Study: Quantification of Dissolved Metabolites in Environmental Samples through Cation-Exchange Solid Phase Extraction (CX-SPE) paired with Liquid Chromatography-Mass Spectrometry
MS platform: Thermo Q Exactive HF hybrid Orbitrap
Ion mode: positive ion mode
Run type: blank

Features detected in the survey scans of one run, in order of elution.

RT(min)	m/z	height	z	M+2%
15.87	101.035	1.3e4	-	-
15.97	156.102	1.3e4	-	-
15.99	70.041	2.8e4	-	-
16.00	112.062	6.3e4	-	-
16.00	96.056	6.2e4	-	-
16.00	107.061	2.9e4	-	-
16.00	120.056	2.8e4	-	-
16.00	97.051	2.4e4	-	-
16.00	85.051	2.0e4	-	-
16.00	144.081	1.8e4	-	-
16.00	106.065	1.5e4	-	-
16.00	137.082	1.3e4	-	-
16.02	101.079	1.4e4	-	-
16.04	105.045	5.0e4	-	-
16.04	134.096	1.7e4	-	-
16.04	136.076	1.4e4	-	-
16.05	108.045	1.8e4	-	-
16.05	120.081	1.7e4	-	-
16.08	135.066	1.4e4	-	-
16.08	273.146	1.3e4	-	-
16.10	321.913	1.3e4	-	-
16.13	369.101	1.4e4	-	-
16.23	88.076	1.2e5	-	-
16.25	162.907	2.0e4	-	-
16.25	304.838	1.4e4	-	-
16.28	168.113	1.3e4	-	-
16.30	264.846	1.6e4	-	-
16.30	118.117	1.3e4	-	-
16.30	136.062	1.3e4	-	-
16.35	184.889	4.5e4	-	-
16.35	178.986	3.3e4	-	-
16.35	176.139	1.8e4	-	-
16.35	210.930	1.5e4	-	-
16.36	105.045	4.9e4	-	-
16.36	224.881	1.9e4	-	-
16.38	179.064	1.5e4	-	-
16.45	193.002	3.7e4	-	-
16.45	424.865	1.3e4	-	-
16.46	186.952	1.8e4	-	-
16.48	276.962	1.6e4	-	-
16.48	300.928	1.3e4	-	-
16.51	126.970	3.8e4	-	-
16.51	232.998	1.7e4	-	-
16.53	207.018	4.0e4	-	-
16.53	254.980	1.9e4	-	-
16.54	250.025	3.0e4	-	-
16.54	194.997	1.7e4	-	-
16.56	164.971	1.8e4	-	-
16.56	213.094	1.5e4	-	-
16.56	262.872	1.5e4	-	-
16.58	230.916	3.6e4	-	-
16.59	180.982	1.4e4	-	-
16.63	208.934	2.8e4	-	-
16.63	167.093	1.5e4	-	-
16.66	232.912	1.5e4	-	-
16.68	139.988	5.6e4	-	-
16.69	111.039	1.3e4	-	-
16.71	214.984	2.1e4	-	-
16.71	391.960	2.0e4	-	-
16.71	464.842	1.6e4	-	-
16.71	209.013	1.5e4	-	-
16.72	200.968	1.6e4	-	-
16.74	156.991	1.1e5	-	-
16.74	115.964	5.1e4	-	-
16.74	158.986	5.0e4	-	-
16.74	141.983	2.3e4	-	-
16.74	144.113	1.6e4	-	-
16.76	252.138	1.4e4	-	-
16.89	112.062	5.0e4	-	-
16.89	108.045	1.6e4	-	-
16.89	97.051	1.5e4	-	-
16.89	107.049	1.4e4	-	-
16.89	213.094	1.3e4	-	-
16.91	133.097	4.0e4	-	-
16.91	70.041	1.8e4	-	-
16.91	106.065	1.6e4	-	-
16.91	120.081	1.3e4	-	-
16.92	105.045	4.4e4	-	-
16.92	108.081	1.3e4	-	-
17.00	322.910	5.3e4	1	-
17.00	396.916	3.7e4	-	-
17.00	401.887	2.3e4	-	-
17.00	515.987	1.5e4	-	-
17.02	444.851	1.4e4	-	-
17.05	139.075	1.3e4	-	-
17.07	105.045	4.8e4	-	-
17.10	61.042	3.0e4	-	-
17.14	292.014	1.3e4	-	-
17.19	382.877	3.5e4	-	-
17.19	304.899	3.2e4	-	-
17.19	217.107	1.4e4	-	-
17.19	275.277	1.3e4	-	-
17.20	344.892	3.4e4	-	-
17.23	101.079	1.3e4	-	-
17.27	402.016	1.4e4	-	-
17.30	304.175	1.3e4	-	-
17.30	335.978	1.3e4	-	-
17.35	321.913	1.6e4	-	-
17.37	79.042	1.3e4	-	-
17.38	105.045	4.1e4	-	-
17.38	404.859	2.1e4	-	-
17.38	313.996	1.3e4	-	-
17.38	402.016	1.3e4	-	-
17.40	474.893	1.7e4	-	-
17.40	144.934	1.4e4	-	-
17.42	191.018	1.3e4	-	-
17.45	105.045	4.5e4	-	-
17.51	244.933	3.7e4	-	-
17.51	141.102	1.4e4	-	-
17.56	126.077	2.1e4	-	-
17.56	268.249	1.5e4	-	-
17.58	400.887	8.2e4	-	-
17.58	114.055	1.3e4	-	-
17.65	266.915	3.4e4	-	-
17.65	482.836	1.5e4	-	-
17.66	149.060	1.4e4	-	-
17.71	168.069	1.3e4	-	-
17.78	424.865	1.3e4	-	-
17.78	335.978	1.3e4	-	-
17.83	399.891	2.5e4	-	-
17.89	422.869	4.5e4	-	-
18.01	121.029	1.3e4	-	-
18.03	120.081	1.4e4	-	-
18.04	97.051	1.7e4	-	-
18.04	108.045	1.7e4	-	-
18.06	112.062	5.1e4	-	-
18.06	105.045	3.7e4	-	-
18.06	120.056	2.7e4	-	-
18.06	70.041	1.5e4	-	-
18.06	85.051	1.4e4	-	-
18.07	144.081	1.5e4	-	-
18.07	165.102	1.4e4	-	-
18.07	111.081	1.4e4	-	-
18.07	371.197	1.4e4	-	-
18.13	126.077	1.7e4	-	-
18.13	101.079	1.3e4	-	-
18.19	105.045	4.1e4	-	-
18.21	103.051	1.5e4	-	-
18.28	224.100	1.4e4	-	-
18.28	150.091	1.3e4	-	-
18.32	140.143	1.3e4	-	-
18.34	142.004	1.7e4	-	-
18.34	118.117	1.3e4	-	-
18.34	136.062	1.3e4	-	-
18.37	61.061	5.1e4	-	-
18.37	111.039	1.3e4	-	-
18.41	464.842	1.5e4	-	-
18.42	181.170	1.3e4	-	-
18.44	98.097	1.5e4	-	-
18.46	105.045	4.0e4	-	-
18.46	520.836	1.3e4	-	-
18.51	87.092	1.0e5	-	-
18.54	506.852	1.6e4	-	-
18.54	149.060	1.3e4	-	-
18.55	366.874	2.0e4	-	-
18.59	421.873	1.3e4	-	-
18.59	412.390	1.3e4	-	-
18.62	391.960	1.3e4	-	-
18.70	164.107	1.5e4	-	-
18.70	492.324	1.3e4	-	-
18.73	212.033	6.6e4	-	-
18.75	252.928	1.5e4	-	-
18.80	105.045	3.7e4	-	-
18.92	278.903	3.6e4	-	-
18.92	438.843	1.7e4	-	-
19.00	126.077	2.3e4	-	-
19.01	70.041	1.3e4	-	-
19.03	144.081	1.3e4	-	-
19.05	321.913	1.3e4	-	-
19.06	88.076	1.2e5	-	-
19.08	105.045	3.5e4	-	-
19.08	101.079	1.4e4	-	-
19.10	209.154	1.3e4	-	-
19.15	158.986	2.0e4	-	-
19.15	304.175	1.5e4	-	-
19.18	127.062	1.4e4	-	-
19.21	111.081	1.3e4	-	-
19.23	164.107	1.3e4	-	-
19.28	416.841	1.3e4	-	-
19.31	382.849	1.4e4	-	-
19.34	212.936	1.5e4	-	-
19.34	142.097	1.4e4	-	-
19.36	105.045	4.2e4	-	-
19.46	105.045	3.4e4	-	-
19.49	135.102	1.7e4	-	-
19.51	200.968	1.3e4	-	-
19.54	230.065	1.4e4	-	-
19.56	108.045	1.6e4	-	-
19.56	228.105	1.5e4	-	-
19.56	179.064	1.4e4	-	-
19.57	97.051	1.6e4	-	-
19.57	144.081	1.3e4	-	-
19.59	214.984	1.4e4	-	-
19.59	90.055	1.3e4	-	-
19.61	103.095	1.3e4	-	-
19.65	84.081	1.4e4	-	-
19.67	187.108	1.3e4	-	-
19.69	70.041	1.7e4	-	-
19.70	86.097	1.4e4	-	-
19.72	474.268	1.4e4	-	-
